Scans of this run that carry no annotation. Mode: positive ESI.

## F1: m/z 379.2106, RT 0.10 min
214.953 | 100 / 256.965 | 33 / 232.964 | 28 / 258.958 | 24 / 275.009 | 22 / 172.940 | 22 / 337.024 | 15 / 276.971 | 13 / 149.023 | 13 / 257.003 | 12 / 258.977 | 11 / 319.004 | 11 / 274.972 | 9 / 196.945 | 6 / 154.926 | 5 / 258.936 | 4 / 318.953 | 4 / 292.900 | 4

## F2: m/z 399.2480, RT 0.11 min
399.247 | 100 / 338.967 | 81 / 256.962 | 45 / 356.974 | 33 / 299.162 | 32 / 180.979 | 14 / 199.067 | 14 / 274.974 | 14 / 199.079 | 11 / 214.951 | 7 / 101.095 | 5 / 287.103 | 4 / 57.034 | 3 / 174.934 | 3

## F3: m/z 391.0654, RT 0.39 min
292.876 | 100 / 112.896 | 72 / 331.045 | 49 / 136.940 | 14 / 287.054 | 12 / 269.044 | 7 / 225.056 | 7 / 210.873 | 5 / 251.032 | 4 / 207.044 | 3

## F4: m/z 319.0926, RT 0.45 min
319.093 | 100 / 138.939 | 49 / 136.941 | 34 / 220.941 | 19 / 236.914 | 14 / 218.946 | 9 / 274.907 | 7 / 176.935 | 4 / 94.942 | 3 / 234.918 | 2 / 94.931 | 2 / 137.945 | 2 / 160.902 | 2 / 220.900 | 2

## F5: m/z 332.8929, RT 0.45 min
136.940 | 100 / 234.916 | 72 / 332.895 | 14

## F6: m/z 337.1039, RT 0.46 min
337.107 | 100 / 138.940 | 16 / 239.071 | 12 / 254.909 | 11 / 136.939 | 7 / 178.878 | 7 / 277.018 | 7 / 94.931 | 6 / 194.906 | 5 / 254.973 | 5 / 176.875 | 4 / 236.916 | 2 / 96.919 | 2 / 96.932 | 1

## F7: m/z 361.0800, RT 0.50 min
361.077 | 100 / 240.986 | 83 / 278.959 | 75 / 258.996 | 36 / 344.011 | 15 / 262.984 | 10 / 136.951 | 7 / 301.055 | 7 / 301.008 | 3 / 279.077 | 3

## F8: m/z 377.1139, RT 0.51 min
256.964 | 100 / 377.117 | 79 / 294.930 | 34 / 274.976 | 30 / 136.941 | 12 / 278.951 | 9 / 98.976 | 6 / 214.955 | 4 / 292.985 | 4 / 279.122 | 3 / 335.030 | 3

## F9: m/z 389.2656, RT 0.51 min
389.266 | 100 / 371.259 | 78 / 331.046 | 68 / 353.256 | 26 / 353.239 | 17 / 335.232 | 16 / 269.040 | 13 / 291.075 | 10 / 263.024 | 9 / 345.021 | 9 / 329.206 | 9 / 177.118 | 7 / 307.239 | 7 / 225.058 | 7 / 287.047 | 7 / 344.995 | 6 / 107.087 | 6 / 372.317 | 5

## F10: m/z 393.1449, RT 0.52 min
333.047 | 100 / 331.044 | 63 / 294.929 | 49 / 289.058 | 29 / 136.940 | 23 / 357.284 | 18 / 207.042 | 16 / 333.071 | 16 / 225.067 | 14 / 332.063 | 14 / 271.048 | 12 / 225.049 | 12 / 269.043 | 11 / 181.065 | 10 / 287.059 | 9 / 269.057 | 9 / 287.042 | 6 / 333.107 | 6

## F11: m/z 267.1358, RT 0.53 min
267.139 | 100 / 98.984 | 41 / 250.137 | 24 / 249.183 | 24 / 175.108 | 20 / 105.068 | 11

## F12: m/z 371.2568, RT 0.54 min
354.015 | 100 / 353.241 | 73 / 294.056 | 63 / 251.004 | 58 / 327.010 | 49 / 353.028 | 40 / 161.006 | 30 / 335.223 | 25 / 134.997 | 24 / 243.135 | 21 / 311.142 | 18 / 59.065 | 17 / 215.145 | 15 / 185.044 | 14 / 354.247 | 13 / 354.265 | 13 / 336.186 | 12 / 123.119 | 11

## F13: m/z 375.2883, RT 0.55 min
357.278 | 100 / 375.283 | 77 / 256.963 | 37 / 161.134 | 18 / 274.967 | 14 / 147.115 | 12 / 136.937 | 9 / 358.015 | 9 / 358.163 | 9 / 332.917 | 8 / 315.075 | 8 / 255.025 | 7 / 255.092 | 7 / 133.103 | 7 / 93.070 | 6 / 357.301 | 6 / 135.119 | 5 / 121.099 | 5

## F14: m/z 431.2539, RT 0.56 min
370.987 | 100 / 133.064 | 53 / 371.020 | 48 / 368.990 | 24 / 369.010 | 16 / 133.070 | 14 / 266.114 | 7

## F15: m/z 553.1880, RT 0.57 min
553.183 | 100 / 453.171 | 38 / 184.072 | 18 / 455.151 | 14

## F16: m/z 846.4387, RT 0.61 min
415.209 | 100 / 432.236 | 42 / 846.436 | 16 / 119.086 | 12 / 281.137 | 7 / 135.080 | 3

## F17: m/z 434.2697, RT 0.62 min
417.218 | 100 / 119.087 | 44 / 120.090 | 27 / 135.081 | 16 / 136.085 | 12 / 121.092 | 8 / 283.145 | 7 / 282.141 | 5 / 137.088 | 5 / 416.216 | 4 / 107.088 | 4

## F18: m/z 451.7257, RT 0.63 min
416.315 | 100 / 434.332 | 40 / 323.277 | 19 / 341.281 | 14 / 434.363 | 12 / 434.162 | 8 / 373.276 | 6 / 355.271 | 5 / 355.286 | 5 / 171.106 | 5 / 415.298 | 4 / 337.252 | 4

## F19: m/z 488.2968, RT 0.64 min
74.098 | 100 / 428.005 | 77 / 415.224 | 60 / 265.106 | 24 / 471.154 | 24 / 119.082 | 8 / 73.078 | 3

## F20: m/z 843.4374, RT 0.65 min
453.168 | 100 / 783.191 | 24 / 416.210 | 12 / 437.182 | 11 / 783.222 | 6 / 843.431 | 5 / 387.024 | 5

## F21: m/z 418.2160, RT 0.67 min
418.221 | 100 / 119.086 | 66 / 120.089 | 63 / 121.092 | 23 / 135.075 | 14 / 383.177 | 8 / 401.191 | 6 / 284.141 | 5 / 122.097 | 5 / 136.080 | 5 / 358.153 | 4 / 117.067 | 3 / 107.086 | 2

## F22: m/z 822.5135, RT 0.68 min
415.210 | 100 / 432.236 | 50 / 281.137 | 14 / 762.276 | 11 / 119.086 | 7 / 454.163 | 6 / 760.264 | 6 / 453.171 | 4 / 762.309 | 4 / 805.365 | 3 / 724.330 | 3

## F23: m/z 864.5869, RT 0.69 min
415.208 | 100 / 432.236 | 65 / 417.217 | 34 / 416.218 | 30 / 450.237 | 25 / 298.141 | 20 / 449.238 | 19 / 450.194 | 18 / 433.254 | 18 / 119.086 | 18 / 804.136 | 15 / 453.177 | 14 / 450.164 | 14 / 431.207 | 14 / 824.857 | 11 / 454.181 | 11 / 448.223 | 8 / 804.216 | 7

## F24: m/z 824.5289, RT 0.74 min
415.210 | 100 / 432.237 | 43 / 824.528 | 17 / 119.086 | 9 / 281.138 | 5 / 438.196 | 5 / 437.193 | 4

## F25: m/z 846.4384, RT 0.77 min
415.211 | 100 / 432.238 | 33 / 846.439 | 12 / 119.087 | 10 / 281.138 | 7

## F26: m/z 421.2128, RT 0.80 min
287.147 | 100 / 153.076 | 64 / 240.986 | 19 / 256.972 | 17 / 275.010 | 13 / 257.000 | 11 / 214.951 | 8 / 258.999 | 6 / 141.085 | 5 / 361.013 | 5 / 300.985 | 4 / 135.061 | 4 / 232.966 | 4 / 172.940 | 3 / 305.178 | 3

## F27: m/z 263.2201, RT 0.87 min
143.055 | 100 / 101.010 | 87 / 203.076 | 79 / 143.018 | 64 / 82.998 | 42 / 161.066 | 38 / 203.113 | 35 / 119.018 | 32 / 161.029 | 31 / 263.222 | 16 / 221.086 | 12 / 151.096 | 11 / 121.101 | 9 / 89.060 | 9 / 111.004 | 9 / 133.065 | 8 / 107.088 | 6 / 113.063 | 6

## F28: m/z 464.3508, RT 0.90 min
447.206 | 100 / 353.186 | 14 / 464.356 | 14 / 391.145 | 11 / 447.324 | 7 / 429.094 | 4 / 297.121 | 4 / 133.085 | 3 / 191.175 | 3

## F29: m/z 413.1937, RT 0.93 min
133.065 | 100 / 279.124 | 60 / 413.199 | 54 / 353.036 | 24 / 263.131 | 12 / 395.176 | 9 / 119.089 | 8 / 111.043 | 4 / 105.070 | 4 / 107.087 | 4 / 375.229 | 3 / 371.036 | 3 / 145.104 | 3

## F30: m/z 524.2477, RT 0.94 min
451.164 | 100 / 395.102 | 23 / 331.132 | 18 / 433.156 | 10 / 524.248 | 10 / 387.188 | 9 / 377.087 | 8 / 507.237 | 4

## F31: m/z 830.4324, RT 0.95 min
415.215 | 100 / 416.237 | 67 / 399.218 | 58 / 432.236 | 20 / 119.085 | 16 / 398.198 | 12 / 235.147 | 10 / 397.200 | 9 / 437.205 | 9 / 279.125 | 8 / 281.137 | 8 / 414.213 | 8 / 438.211 | 7 / 733.544 | 6 / 768.153 | 4 / 264.132 | 3 / 768.229 | 3

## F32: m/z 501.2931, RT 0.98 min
501.291 | 100 / 441.111 | 17 / 441.139 | 10 / 59.063 | 9 / 119.086 | 8 / 415.206 | 5 / 381.139 | 4 / 246.909 | 3 / 354.907 | 3 / 346.024 | 3 / 163.074 | 2 / 415.224 | 2 / 397.014 | 2 / 69.044 | 2 / 133.064 | 2 / 482.986 | 2 / 457.040 | 2 / 441.172 | 2

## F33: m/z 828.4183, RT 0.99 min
414.226 | 100 / 415.209 | 99 / 397.202 | 94 / 432.238 | 40 / 263.134 | 27 / 768.201 | 26 / 119.084 | 24 / 768.151 | 14 / 372.305 | 12 / 438.194 | 11 / 433.175 | 11 / 724.203 | 10 / 741.220 | 8 / 437.184 | 6 / 424.146 | 4 / 767.930 | 4 / 766.163 | 4 / 662.174 | 4

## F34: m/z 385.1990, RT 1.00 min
133.066 | 100 / 251.126 | 37 / 264.952 | 6 / 385.195 | 5 / 119.081 | 4

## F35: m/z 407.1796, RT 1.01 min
407.178 | 100 / 351.093 | 14 / 347.013 | 5 / 347.036 | 5 / 285.017 | 5 / 346.027 | 4 / 133.073 | 2 / 286.972 | 2 / 227.953 | 1

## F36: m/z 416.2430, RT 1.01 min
119.086 | 100 / 399.214 | 39 / 120.089 | 19 / 235.147 | 12 / 279.118 | 10 / 399.241 | 9 / 175.061 | 8 / 133.066 | 6 / 135.078 | 4 / 253.159 | 4 / 281.137 | 4 / 343.124 | 4 / 185.099 | 4 / 264.132 | 3 / 136.084 | 3 / 265.134 | 3

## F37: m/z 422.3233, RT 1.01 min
422.326 | 100 / 349.095 | 73 / 405.157 | 69 / 293.034 | 16 / 175.013 | 10 / 85.030 | 7 / 119.026 | 2

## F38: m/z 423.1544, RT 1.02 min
423.158 | 100 / 346.025 | 41 / 350.095 | 28 / 302.032 | 22 / 293.026 | 17 / 184.069 | 10 / 406.158 | 8 / 406.172 | 8 / 214.997 | 6 / 406.146 | 6 / 115.124 | 5 / 302.977 | 2

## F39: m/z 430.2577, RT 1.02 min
133.065 | 100 / 413.188 | 93 / 279.123 | 78 / 430.262 | 61 / 88.113 | 52 / 251.127 | 21 / 120.093 | 17 / 413.226 | 16 / 283.067 | 12 / 133.108 | 10 / 119.086 | 9 / 115.073 | 7 / 69.041 | 4 / 83.049 | 3

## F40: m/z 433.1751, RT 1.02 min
416.215 | 100 / 119.086 | 50 / 433.175 | 34 / 120.087 | 20 / 135.080 | 17 / 282.143 | 10 / 133.065 | 10 / 136.089 | 9 / 281.136 | 7 / 415.204 | 5 / 107.085 | 5 / 135.104 | 4 / 69.034 | 3 / 91.051 | 3

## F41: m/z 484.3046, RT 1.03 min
88.113 | 100 / 484.306 | 77 / 395.336 | 12 / 467.366 | 9 / 413.337 | 9

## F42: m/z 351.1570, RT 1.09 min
193.063 | 100 / 277.085 | 100 / 231.077 | 32 / 221.093 | 11 / 233.091 | 9 / 259.070 | 6 / 165.069 | 5 / 98.979 | 4 / 278.268 | 3 / 259.081 | 3

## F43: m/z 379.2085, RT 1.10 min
214.954 | 100 / 256.968 | 43 / 258.965 | 41 / 232.966 | 27 / 172.944 | 23 / 149.023 | 17 / 257.968 | 15 / 362.175 | 12 / 318.999 | 8 / 258.946 | 8 / 257.000 | 8 / 216.961 | 7 / 196.958 | 7 / 194.055 | 7 / 274.981 | 5 / 261.141 | 5

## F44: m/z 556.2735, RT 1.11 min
556.275 | 100 / 497.200 | 41 / 500.259 | 14 / 398.162 | 8 / 500.234 | 8 / 414.153 | 7 / 257.141 | 5 / 380.157 | 5 / 184.070 | 5 / 335.185 | 4 / 100.114 | 3 / 104.109 | 3 / 317.172 | 2 / 125.002 | 2 / 133.083 | 2 / 100.110 | 1

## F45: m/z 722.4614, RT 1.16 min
184.073 | 100 / 704.453 | 51 / 577.343 | 41 / 537.311 | 12 / 566.312 | 10 / 354.133 | 9 / 466.213 | 9 / 494.284 | 7 / 509.322 | 7 / 425.234 | 7 / 576.311 | 6 / 522.280 | 6 / 263.147 | 6 / 480.246 | 5 / 457.202 | 4 / 452.248 | 4 / 420.183 | 4 / 578.337 | 4

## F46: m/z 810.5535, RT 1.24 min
810.555 | 100 / 397.200 | 26 / 793.525 | 11 / 291.230 | 3 / 263.126 | 2 / 133.085 | 2 / 414.226 | 1 / 177.111 | 1 / 335.255 | 1 / 247.205 | 1

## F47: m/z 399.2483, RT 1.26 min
399.248 | 100 / 299.164 | 25 / 199.072 | 21 / 119.086 | 7 / 208.107 | 7 / 256.963 | 7 / 209.109 | 6 / 135.085 | 5 / 59.063 | 5 / 83.094 | 5 / 136.086 | 5 / 133.065 | 4 / 101.098 | 4 / 265.132 | 3 / 107.084 | 3 / 98.984 | 3 / 338.964 | 2 / 264.124 | 2

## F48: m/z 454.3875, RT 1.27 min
383.328 | 100 / 365.320 | 89 / 454.389 | 39 / 419.349 | 12 / 401.338 | 11 / 401.358 | 7 / 149.024 | 6 / 215.178 | 5 / 227.179 | 5 / 437.347 | 5 / 243.207 | 5 / 257.232 | 4 / 309.255 | 3 / 203.178 | 3

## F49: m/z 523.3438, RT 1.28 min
523.347 | 100 / 184.073 | 27 / 185.074 | 16 / 186.077 | 15 / 505.335 | 6 / 187.083 | 4 / 520.343 | 3 / 124.999 | 2 / 86.099 | 2 / 503.322 | 1 / 467.262 | 1 / 337.275 | 1 / 520.313 | 1 / 467.296 | 1 / 446.273 | 1

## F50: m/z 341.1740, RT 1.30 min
207.100 | 100 / 133.065 | 43 / 215.033 | 4 / 105.070 | 4 / 98.973 | 4

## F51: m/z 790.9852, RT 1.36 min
790.990 | 100 / 542.319 | 67 / 520.343 | 57 / 483.248 | 17 / 502.325 | 12 / 104.108 | 9 / 184.074 | 8 / 521.340 | 4 / 781.399 | 3

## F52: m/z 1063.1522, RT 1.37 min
1063.157 | 100 / 542.317 | 9 / 520.342 | 6 / 1061.648 | 6 / 543.323 | 6 / 483.245 | 4 / 544.337 | 4 / 1040.678 | 2 / 484.244 | 1 / 1039.668 | 1 / 545.333 | 1 / 1059.755 | 1 / 184.073 | 1 / 104.111 | 1 / 1039.653 | 1 / 534.355 | 1 / 1040.647 | 1 / 803.479 | 1

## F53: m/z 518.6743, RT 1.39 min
455.185 | 100 / 473.195 | 61 / 184.073 | 49 / 487.759 | 26 / 496.770 | 17 / 319.197 | 16 / 502.322 | 15 / 104.107 | 13 / 337.210 | 10 / 337.277 | 9 / 136.932 | 8 / 500.325 | 8 / 192.957 | 7 / 474.201 | 5 / 516.256 | 4 / 475.192 | 3 / 125.000 | 3

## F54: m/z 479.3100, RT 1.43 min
338.276 | 100 / 461.288 | 29 / 337.272 | 15 / 307.283 | 8 / 306.285 | 3

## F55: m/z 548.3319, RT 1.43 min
548.331 | 100 / 184.074 | 58 / 531.381 | 17 / 530.375 | 5 / 404.227 | 3 / 405.235 | 3 / 247.204 | 3 / 133.085 | 2 / 248.216 | 2 / 125.000 | 2 / 185.075 | 2 / 86.100 | 2 / 178.116 | 2

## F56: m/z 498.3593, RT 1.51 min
184.073 | 100 / 185.076 | 42 / 186.078 | 32 / 480.339 | 6 / 124.999 | 5 / 86.097 | 3

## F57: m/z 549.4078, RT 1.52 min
549.404 | 100 / 532.379 | 43 / 531.381 | 9 / 406.238 | 8 / 184.070 | 7 / 531.353 | 6 / 185.076 | 5 / 293.233 | 5 / 405.248 | 5 / 405.232 | 4 / 292.233 | 3 / 133.084 | 3 / 104.108 | 3 / 429.129 | 2 / 184.078 | 2 / 165.087 | 2 / 186.077 | 2 / 135.087 | 2

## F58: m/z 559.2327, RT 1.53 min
542.204 | 100 / 486.142 | 20 / 559.227 | 13 / 297.125 | 6 / 223.051 | 6 / 279.116 | 5 / 430.083 | 5 / 335.174 | 4 / 353.190 | 4 / 440.105 | 4 / 308.011 | 3 / 161.994 | 3 / 271.205 | 3

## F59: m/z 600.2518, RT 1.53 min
600.253 | 100 / 59.062 | 17 / 479.172 | 12 / 459.259 | 12 / 518.328 | 9 / 502.343 | 9 / 443.264 | 3 / 425.734 | 3

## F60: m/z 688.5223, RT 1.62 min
688.515 | 100 / 671.486 | 26 / 497.340 | 11 / 184.072 | 10 / 104.112 | 5 / 133.089 | 3 / 169.191 | 1

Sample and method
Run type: pooled QC
Project: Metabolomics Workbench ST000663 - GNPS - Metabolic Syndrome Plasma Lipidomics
